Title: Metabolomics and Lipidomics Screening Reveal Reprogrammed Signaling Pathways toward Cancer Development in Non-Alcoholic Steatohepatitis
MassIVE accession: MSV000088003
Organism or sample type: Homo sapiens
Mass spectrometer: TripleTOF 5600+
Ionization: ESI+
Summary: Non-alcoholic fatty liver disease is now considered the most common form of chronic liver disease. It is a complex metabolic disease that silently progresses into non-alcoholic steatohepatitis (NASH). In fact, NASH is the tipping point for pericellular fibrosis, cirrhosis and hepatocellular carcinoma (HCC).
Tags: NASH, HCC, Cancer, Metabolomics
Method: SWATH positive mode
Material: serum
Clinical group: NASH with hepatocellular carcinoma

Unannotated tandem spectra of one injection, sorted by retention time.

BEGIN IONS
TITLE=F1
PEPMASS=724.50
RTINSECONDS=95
191.0403 16
203.0520 100
256.8213 17
372.7378 19
374.7357 17
383.1181 40
430.6951 16
432.6903 18
548.6049 20
550.6058 16
END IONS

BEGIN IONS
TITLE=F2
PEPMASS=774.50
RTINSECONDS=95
203.0518 100
430.6984 65
432.6938 64
488.6557 69
490.6533 67
548.6105 67
550.6085 56
604.5733 54
606.5721 72
608.5656 70
END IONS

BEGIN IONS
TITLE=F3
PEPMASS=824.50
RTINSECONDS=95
203.0507 100
383.1148 51
488.6511 26
662.5314 26
664.5221 40
666.5229 38
668.5128 33
780.4462 30
782.4380 40
784.4312 36
END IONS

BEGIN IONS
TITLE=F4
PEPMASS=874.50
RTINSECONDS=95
203.0530 100
383.1179 56
682.5059 35
778.4538 40
780.4500 60
782.4440 78
784.4405 57
796.4158 49
798.4224 43
800.4135 36
END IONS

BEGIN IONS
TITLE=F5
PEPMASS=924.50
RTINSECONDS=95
203.0525 100
383.1161 60
724.4886 50
782.4459 58
784.4419 82
786.4401 76
788.4309 48
796.4233 65
798.4215 83
800.4130 82
END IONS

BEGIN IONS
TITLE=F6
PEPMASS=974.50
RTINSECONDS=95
203.0523 68
778.4519 56
780.4460 82
782.4434 100
784.4407 91
786.4373 50
796.4121 54
798.4147 55
800.4102 56
958.3147 50
END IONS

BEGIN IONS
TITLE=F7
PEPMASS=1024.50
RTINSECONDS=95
203.0509 37
778.4484 49
780.4393 70
782.4417 100
784.4449 88
786.4307 49
796.4194 56
798.4163 47
800.4158 44
1016.2723 30
END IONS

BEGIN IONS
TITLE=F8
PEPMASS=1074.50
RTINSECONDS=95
203.0523 67
383.1171 62
778.4506 44
780.4500 78
782.4363 100
784.4435 76
786.4340 48
788.4404 45
798.4122 51
1070.4088 42
END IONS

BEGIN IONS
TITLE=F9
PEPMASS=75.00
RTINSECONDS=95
53.0021 5
55.0537 6
56.0489 8
57.0588 7
58.0651 22
59.0598 83
60.0445 100
61.0405 37
70.0654 30
72.0812 5
END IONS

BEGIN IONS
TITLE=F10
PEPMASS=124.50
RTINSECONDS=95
55.0530 14
58.0639 78
59.0705 35
60.0433 23
70.0637 100
72.0792 26
84.0429 20
114.0651 25
116.0700 18
118.0854 79
END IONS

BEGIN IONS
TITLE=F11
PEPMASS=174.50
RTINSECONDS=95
59.0638 19
60.0807 17
70.0653 31
80.9474 19
85.0286 20
103.0399 20
118.0860 100
130.0856 17
157.0956 19
162.1115 75
END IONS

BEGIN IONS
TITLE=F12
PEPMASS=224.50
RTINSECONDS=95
80.9470 23
82.9442 11
90.9759 10
118.0855 10
144.1008 76
145.1032 9
191.0389 10
203.0518 100
204.0544 24
205.1573 11
END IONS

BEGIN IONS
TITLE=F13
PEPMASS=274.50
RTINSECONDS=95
80.9463 72
82.9436 22
104.9902 16
149.0223 30
160.0333 17
162.0497 18
165.0126 12
203.0514 100
204.0550 17
225.0343 15
END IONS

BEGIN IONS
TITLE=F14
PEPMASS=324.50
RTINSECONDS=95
80.9461 36
82.9431 14
136.0464 8
138.9043 10
160.0323 14
162.0483 15
191.0389 20
203.0509 100
204.0543 12
216.9226 12
END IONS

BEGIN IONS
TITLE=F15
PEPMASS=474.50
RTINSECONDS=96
80.9467 86
160.0326 57
162.0488 62
191.0395 97
196.8642 74
198.8609 84
203.0514 80
216.9213 66
256.8205 100
314.7792 57
END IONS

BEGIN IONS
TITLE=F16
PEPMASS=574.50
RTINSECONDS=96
191.0383 52
196.8633 53
198.8608 58
203.0509 40
216.9222 39
254.8214 55
256.8194 100
258.8139 48
372.7357 57
374.7330 57
END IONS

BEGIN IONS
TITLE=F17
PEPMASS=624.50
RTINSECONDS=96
191.0391 59
196.8637 38
203.0515 61
254.8230 62
256.8188 100
258.8159 48
338.9174 38
372.7357 40
430.6953 63
432.6917 64
END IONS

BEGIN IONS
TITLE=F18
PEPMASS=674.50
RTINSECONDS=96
191.0386 62
203.0518 100
254.8227 56
256.8207 69
372.7373 42
374.7371 48
430.6983 33
488.6572 58
490.6516 79
492.6503 58
END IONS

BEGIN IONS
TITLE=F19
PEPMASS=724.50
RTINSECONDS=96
191.0391 33
203.0533 100
256.8190 24
280.0895 26
372.7388 29
383.1187 33
430.6953 28
432.6946 28
546.6129 28
548.6140 28
END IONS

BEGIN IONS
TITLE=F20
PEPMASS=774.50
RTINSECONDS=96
203.0520 100
383.1155 46
430.6982 54
432.6944 54
548.6106 49
550.6055 46
606.5699 66
608.5669 58
664.5293 51
666.5270 53
END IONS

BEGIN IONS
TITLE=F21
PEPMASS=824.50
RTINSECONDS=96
203.0526 100
383.1185 49
548.6109 29
662.5325 30
664.5264 46
666.5245 38
668.5233 28
780.4468 36
782.4464 48
784.4371 38
END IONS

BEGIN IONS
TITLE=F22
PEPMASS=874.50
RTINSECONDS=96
203.0525 100
219.0263 31
383.1182 67
778.4388 39
780.4445 51
782.4427 46
784.4449 38
796.4254 30
798.4208 24
800.4213 25
END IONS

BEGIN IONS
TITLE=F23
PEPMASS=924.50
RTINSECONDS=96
203.0531 100
383.1197 54
782.4416 38
784.4401 63
786.4363 53
788.4357 33
796.4220 46
798.4174 68
800.4186 48
802.4189 31
END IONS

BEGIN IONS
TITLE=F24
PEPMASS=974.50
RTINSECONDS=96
203.0538 95
383.1146 60
780.4473 92
782.4530 100
784.4379 85
786.4390 49
796.4260 48
798.4246 50
800.4182 55
958.3098 46
END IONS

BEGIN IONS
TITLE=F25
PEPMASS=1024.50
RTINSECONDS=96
778.4368 46
780.4443 80
782.4435 100
784.4421 92
786.4285 59
794.4175 32
796.4172 56
798.4178 62
800.4173 54
1014.2794 37
END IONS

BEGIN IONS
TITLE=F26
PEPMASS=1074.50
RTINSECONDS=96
203.0510 100
219.0261 38
383.1141 87
780.4442 52
782.4439 50
784.4354 40
796.4099 36
798.4145 33
800.4124 37
956.3242 33
END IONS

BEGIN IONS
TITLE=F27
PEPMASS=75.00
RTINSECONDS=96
55.0550 5
56.0500 5
57.0566 4
58.0657 19
59.0601 70
59.8628 4
60.0443 100
61.0414 31
70.0652 17
72.0819 6
END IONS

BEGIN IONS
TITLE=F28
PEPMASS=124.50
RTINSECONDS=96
55.0540 15
58.0646 75
59.0721 38
60.0446 24
70.0649 100
72.0813 25
84.0446 17
114.0669 20
116.0711 16
118.0866 73
END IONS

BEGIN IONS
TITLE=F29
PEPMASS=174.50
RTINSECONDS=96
59.0628 21
60.0806 17
70.0652 29
80.9476 21
84.0806 19
85.0286 21
103.0392 23
118.0859 100
157.0971 17
162.1115 74
END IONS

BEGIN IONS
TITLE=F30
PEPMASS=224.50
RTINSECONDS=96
80.9467 24
82.9432 9
90.9756 13
144.1003 89
145.1022 9
162.0485 8
191.0390 9
203.0510 100
204.0557 24
205.1570 10
END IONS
